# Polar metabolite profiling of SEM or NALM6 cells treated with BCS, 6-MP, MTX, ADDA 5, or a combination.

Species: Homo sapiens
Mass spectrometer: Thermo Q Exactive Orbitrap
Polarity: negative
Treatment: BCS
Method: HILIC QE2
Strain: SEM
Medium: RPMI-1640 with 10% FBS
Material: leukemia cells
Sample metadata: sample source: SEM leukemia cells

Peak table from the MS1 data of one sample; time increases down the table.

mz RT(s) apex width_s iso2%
377.054 436 3.7e5 3 -
256.047 436 3.6e5 7 -
439.046 436 3.4e5 3 -
407.065 436 3.4e5 3 -
505.002 436 3.3e5 3 -
291.053 436 3.3e5 3 -
274.057 436 3.2e5 9 -
393.050 436 3.1e5 3 -
322.997 436 3.1e5 3 -
246.031 436 2.8e5 3 -
292.011 436 2.6e5 3 -
288.976 436 2.5e5 3 -
381.970 436 2.5e5 6 -
303.084 436 2.5e5 10 -
423.999 436 2.4e5 3 -
364.042 436 2.3e5 3 -
557.019 436 2.2e5 6 -
342.095 436 2.2e5 11 -
385.090 436 2.1e5 4 -
235.047 436 2.1e5 7 -
447.060 436 2.0e5 3 -
571.016 436 2.0e5 3 -
263.041 436 1.9e5 3 -
245.031 436 1.9e5 3 -
289.057 436 1.8e5 10 -
347.044 436 1.8e5 4 -
277.057 436 1.8e5 6 -
274.025 436 1.7e5 3 -
492.067 436 1.6e5 6 -
106.042 436 1.6e6 6 -
383.047 436 1.3e6 5 -
233.031 436 7.8e5 6 -
790.941 438 1.8e6 6 23
245.972 438 1.1e6 4 -
228.013 438 8.3e5 7 -
303.975 438 6.8e5 9 -
232.974 438 5.0e5 6 -
261.981 438 4.0e5 9 -
233.982 438 3.8e5 8 -
277.944 438 3.1e5 7 -
242.982 438 3.1e5 5 -
245.981 438 2.9e5 8 -
124.000 439 2.2e6 6 -
138.003 439 1.8e6 4 -
172.027 439 1.7e6 10 -
230.011 439 1.6e6 7 9
113.037 439 1.6e6 10 -
304.068 439 1.4e6 9 -
141.021 439 1.2e6 15 -
431.095 439 1.2e6 12 -
276.988 439 1.2e6 4 -
350.976 439 1.1e6 6 10
122.993 439 9.5e5 7 -
275.980 439 8.6e5 8 -
273.977 439 8.2e5 9 -
241.021 439 7.0e5 7 11
165.068 439 7.0e5 12 -
153.021 439 6.7e5 7 -
142.016 439 6.4e5 10 -
140.000 439 5.6e5 12 -
150.003 439 5.3e5 6 -
151.053 439 4.2e5 15 -
137.037 439 3.8e5 25 -
123.058 439 3.7e5 13 -
123.016 439 3.7e5 6 -
200.018 439 3.1e5 6 -
135.058 439 2.8e5 9 -
201.983 439 2.7e5 9 -
121.042 439 2.3e5 21 -
273.062 439 2.1e5 9 -
199.026 439 2.1e5 13 -
133.042 439 1.9e5 7 -
170.996 439 1.9e5 6 -
192.052 439 1.7e5 10 -
187.099 439 1.6e5 9 -
114.058 441 2.5e6 13 -
157.027 441 2.3e6 12 -
111.010 441 1.8e6 18 -
233.031 441 1.1e6 4 -
152.997 441 7.3e5 9 -
190.037 441 6.6e5 6 -
175.026 441 6.4e5 21 -
177.042 441 5.3e5 10 -
117.021 441 5.0e5 4 -
127.005 441 3.8e5 21 -
120.071 441 3.6e5 18 -
197.031 441 3.2e5 10 -
171.042 441 3.0e5 6 -
155.048 441 2.9e5 12 -
255.063 441 2.6e5 4 -
174.042 441 2.6e5 10 -
273.073 441 2.6e5 4 -
72.993 441 2.6e5 10 -
293.176 441 2.1e5 4 -
126.021 441 2.0e5 12 -
302.052 441 1.9e5 9 -
242.177 441 1.8e5 4 -
85.030 442 2.6e6 6 -
333.019 442 2.3e6 8 -
161.010 442 2.3e6 4 -
87.009 442 1.9e6 6 -
71.014 442 1.2e6 4 -
136.042 442 9.0e5 28 -
83.014 442 9.0e5 4 -
162.042 442 6.0e5 7 -
298.003 442 5.7e5 3 -
361.023 442 5.6e5 9 -
106.997 442 3.8e5 4 -
201.053 442 3.6e5 7 -
319.988 442 3.3e5 6 -
209.031 442 3.0e5 6 -
113.026 442 2.6e5 19 -
166.016 442 2.4e5 6 -
485.079 442 2.4e5 3 -
219.052 442 2.1e5 4 -
229.977 442 1.9e5 5 -
245.031 442 1.7e5 6 -
230.068 442 1.7e5 5 -
159.031 442 1.6e5 7 -
275.997 445 1.6e6 4 7
278.013 445 1.3e6 4 -
228.997 445 9.8e5 4 -
245.039 445 9.6e5 6 -
265.057 445 7.3e5 9 -
322.004 445 5.7e5 13 -
126.907 445 5.7e5 7 -
315.017 445 3.6e5 6 -
334.023 445 3.4e5 8 -
303.036 445 3.1e5 9 -
406.993 445 3.0e5 10 -
367.007 445 2.8e5 11 -
125.026 445 2.0e5 21 -
316.739 445 1.9e5 4 -
246.000 445 1.8e5 4 -
294.994 445 1.7e5 3 -
131.038 445 1.7e5 10 -
130.042 445 1.6e5 6 -
276.988 447 1.0e6 7 9
242.029 447 7.3e5 6 15
243.051 447 3.7e5 5 -
172.035 447 2.2e5 12 -
461.075 448 7.7e5 9 -
405.029 448 1.9e5 8 -
106.042 448 2.0e6 4 -
83.025 448 6.0e5 4 -
350.976 450 7.9e5 3 -
406.044 450 3.0e5 9 -
306.036 450 2.7e5 6 -
460.079 450 1.9e5 9 -
397.041 451 5.0e5 9 -
375.075 451 4.2e5 5 -
110.993 454 2.5e6 9 -
275.980 454 1.5e6 6 -
273.977 454 1.4e6 7 -
261.981 454 6.8e5 6 -
228.013 454 6.0e5 10 -
193.009 454 5.8e5 7 -
168.985 454 3.6e5 16 -
99.009 455 1.2e6 6 -
167.006 455 8.4e5 7 -
106.997 455 4.1e5 7 -
122.026 455 3.5e5 21 -
166.016 455 2.1e5 7 -
114.021 455 1.8e5 9 -
178.993 455 1.7e5 15 -
127.005 457 2.5e5 6 -
260.993 458 2.2e6 3 -
375.075 458 1.6e6 3 -
190.095 458 1.3e6 16 -
304.036 458 1.2e6 4 -
320.044 458 9.4e5 3 22
323.043 458 9.4e5 3 -
275.013 458 9.1e5 3 -
245.972 458 8.8e5 4 -
586.993 458 8.7e5 7 -
180.068 458 8.7e5 18 -
233.048 458 7.2e5 3 -
461.075 458 7.1e5 3 -
275.041 458 4.9e5 6 -
409.044 458 4.9e5 3 -
426.938 458 4.8e5 4 -
277.037 458 4.4e5 3 -
406.044 458 4.3e5 3 -
374.078 458 4.2e5 4 -
410.960 458 3.9e5 4 -
277.944 458 3.5e5 3 -
625.952 458 3.4e5 3 -
382.966 458 3.2e5 3 -
336.020 458 3.1e5 4 -
431.095 458 3.0e5 3 -
319.048 458 2.9e5 3 -
245.982 458 2.8e5 7 -
98.743 458 2.8e5 6 -
812.924 458 2.7e5 4 -
303.036 458 2.5e5 3 -
395.178 458 2.5e5 3 -
154.964 458 2.3e5 4 -
479.085 458 2.3e5 3 -
253.003 458 2.2e5 3 -
322.059 458 2.2e5 4 -
185.970 458 2.1e5 9 -
407.064 458 2.1e5 3 -
337.013 458 2.1e5 4 -
279.053 458 1.9e5 3 -
460.079 458 1.9e5 4 -
398.957 458 1.7e5 6 -
367.006 458 1.7e5 4 -
298.003 458 1.7e5 6 -
321.985 458 1.7e5 7 -
274.000 460 1.0e6 13 -
476.086 460 3.6e5 4 -
531.117 460 2.2e5 4 -
276.988 463 2.1e6 4 10
278.013 463 3.3e5 7 -
394.759 463 2.5e5 6 -
398.957 463 1.8e5 6 -
245.972 464 1.2e6 4 -
586.993 464 1.1e6 9 10
323.043 464 1.1e6 4 -
275.013 464 8.9e5 4 -
351.012 464 7.7e5 4 11
410.960 464 5.5e5 4 -
625.952 464 5.2e5 4 11
275.041 464 5.1e5 4 98
426.938 464 5.0e5 4 -
277.944 464 5.0e5 4 -
362.993 464 4.0e5 7 -
289.029 464 3.7e5 4 -
366.987 464 3.6e5 4 -
407.064 464 3.1e5 4 -
302.052 464 2.6e5 12 -
416.948 464 2.5e5 10 -
401.058 464 2.4e5 7 -
531.116 464 2.3e5 7 -
322.059 464 2.3e5 5 -
549.987 464 2.2e5 12 -
641.946 464 2.0e5 4 -
395.175 464 2.0e5 9 -
245.016 464 1.8e5 7 -
367.006 464 1.8e5 4 -
418.068 464 1.8e5 5 -
275.022 464 1.6e5 4 -
257.031 464 2.7e6 4 -
138.003 464 2.4e6 9 -
206.031 464 2.3e6 7 -
182.011 464 2.2e6 16 -
304.036 464 2.1e6 4 -
320.044 464 2.1e6 4 17
375.075 464 1.9e6 4 -
141.021 464 1.7e6 10 -
165.042 464 1.6e6 12 -
461.075 464 1.4e6 4 -
406.044 464 1.4e6 4 23
153.021 464 1.3e6 9 -
233.031 464 1.3e6 7 -
259.046 464 1.3e6 4 -
390.050 464 1.3e6 12 -
409.044 464 1.2e6 4 -
201.041 464 1.2e6 10 -
233.048 464 1.1e6 3 -
243.051 464 1.1e6 4 -
383.047 464 1.1e6 6 -
419.065 464 1.0e6 4 -
209.031 464 9.2e5 9 -
192.052 464 9.1e5 10 -
255.233 464 8.7e5 5 -
382.966 464 8.1e5 4 -
293.052 464 7.9e5 12 -
390.037 464 7.7e5 4 -
304.048 464 7.7e5 4 -
127.005 464 7.6e5 9 -
145.016 464 7.5e5 9 -
113.026 464 6.9e5 10 -
168.014 464 6.6e5 12 -
175.026 464 6.5e5 18 -
119.036 464 6.3e5 9 -
476.086 464 6.2e5 3 16
350.976 464 6.1e5 6 -
319.048 464 6.0e5 3 -
245.039 464 5.8e5 4 -
283.265 464 5.7e5 4 -
229.977 464 5.7e5 11 -
172.027 464 5.7e5 6 -
123.016 464 5.5e5 16 -
231.052 464 5.4e5 4 -
220.036 464 5.3e5 6 -
183.031 464 5.2e5 10 -
575.108 464 4.6e5 4 -
213.983 464 4.6e5 19 -
479.085 464 4.5e5 4 -
374.078 464 4.4e5 4 -
291.008 464 4.4e5 4 -
125.026 464 4.2e5 9 -
152.037 464 4.2e5 18 -
110.026 464 4.0e5 16 -
303.036 464 4.0e5 4 -
431.095 464 3.8e5 4 -
286.057 464 3.5e5 4 -
230.068 464 3.5e5 11 -
298.003 464 3.4e5 4 -
121.031 464 3.4e5 21 -
380.987 464 3.4e5 7 -
389.054 464 3.4e5 4 -
215.020 464 3.4e5 10 -
217.036 464 3.4e5 10 -
405.048 464 3.3e5 4 -
523.075 464 3.2e5 3 -
185.988 464 3.2e5 10 -
265.057 464 3.1e5 5 -
422.004 464 2.9e5 12 -
275.997 464 2.9e5 4 -
143.109 464 2.9e5 18 -
460.078 464 2.8e5 4 -
333.019 464 2.8e5 5 -
294.083 464 2.8e5 12 -
189.022 464 2.7e5 6 -
277.057 464 2.6e5 5 -
279.053 464 2.6e5 4 -
347.044 464 2.6e5 3 -
303.052 464 2.6e5 4 -
437.075 464 2.6e5 4 -
166.056 464 2.5e5 15 -
126.021 464 2.5e5 19 -
151.998 464 2.4e5 7 -
375.058 464 2.4e5 4 -
263.041 464 2.4e5 4 -
225.041 464 2.4e5 5 -
398.058 464 2.3e5 7 -
247.046 464 2.3e5 5 -
245.031 464 2.3e5 3 -
123.010 464 2.3e5 16 -
228.997 464 2.3e5 4 -
425.058 464 2.2e5 10 -
229.036 464 2.2e5 12 -
292.068 464 2.2e5 12 -
475.089 464 2.1e5 3 -
170.011 464 2.1e5 12 -
248.078 464 2.1e5 11 -
200.999 464 2.0e5 19 -
453.089 464 1.9e5 7 -
151.053 464 1.9e5 19 -
142.016 464 1.9e5 16 -
137.026 464 1.8e5 10 -
317.033 464 1.8e5 4 -
127.042 464 1.7e5 10 -
143.036 464 1.7e5 13 -
111.010 466 1.5e6 9 -
162.042 466 1.1e6 13 -
191.040 466 1.0e6 7 -
118.016 466 9.3e5 7 -
71.014 466 4.2e5 7 -
218.031 466 2.9e5 6 -
505.065 467 6.8e5 6 -
493.065 467 3.2e5 3 -
477.070 467 2.4e5 3 -
409.026 467 2.0e5 9 -
391.053 467 1.7e5 7 -
272.089 467 1.7e5 12 -
403.061 469 1.1e6 9 -
212.076 469 9.1e5 18 -
357.095 469 2.6e5 9 -
157.125 469 2.4e5 19 -
486.111 469 1.9e5 12 -
219.176 469 1.8e5 12 -
408.060 470 3.8e5 12 -
331.049 470 3.5e5 7 -
504.082 470 3.2e5 7 -
424.055 470 2.8e5 10 -
485.127 470 2.5e5 7 -
330.046 470 2.1e5 7 -
427.055 470 1.8e5 12 -
262.057 470 5.0e5 7 -
151.998 470 2.3e5 6 -
364.053 470 2.0e5 12 -
377.073 471 2.9e5 9 -
431.078 471 2.0e5 12 -
616.089 473 1.7e5 14 -
350.976 475 2.1e6 3 -
110.993 475 1.1e6 6 -
122.993 475 1.0e6 6 -
122.038 475 3.6e5 12 -
136.053 475 3.0e5 7 -
125.037 475 2.6e5 12 -
172.959 475 2.3e5 4 -
121.054 475 2.2e5 6 -
113.037 475 2.1e5 6 -
134.037 475 2.1e5 12 -
132.058 475 2.0e5 9 -
227.005 475 1.9e5 6 -
170.996 475 1.9e5 6 -
114.021 475 1.8e5 10 -
138.021 476 2.6e6 25 -
135.031 476 2.4e6 12 -
206.031 476 2.0e6 9 -
101.025 476 1.6e6 9 -
80.965 476 1.6e6 7 -
111.010 476 1.3e6 6 -
276.988 476 1.0e6 4 -
162.042 476 9.7e5 10 -
118.016 476 8.6e5 9 -
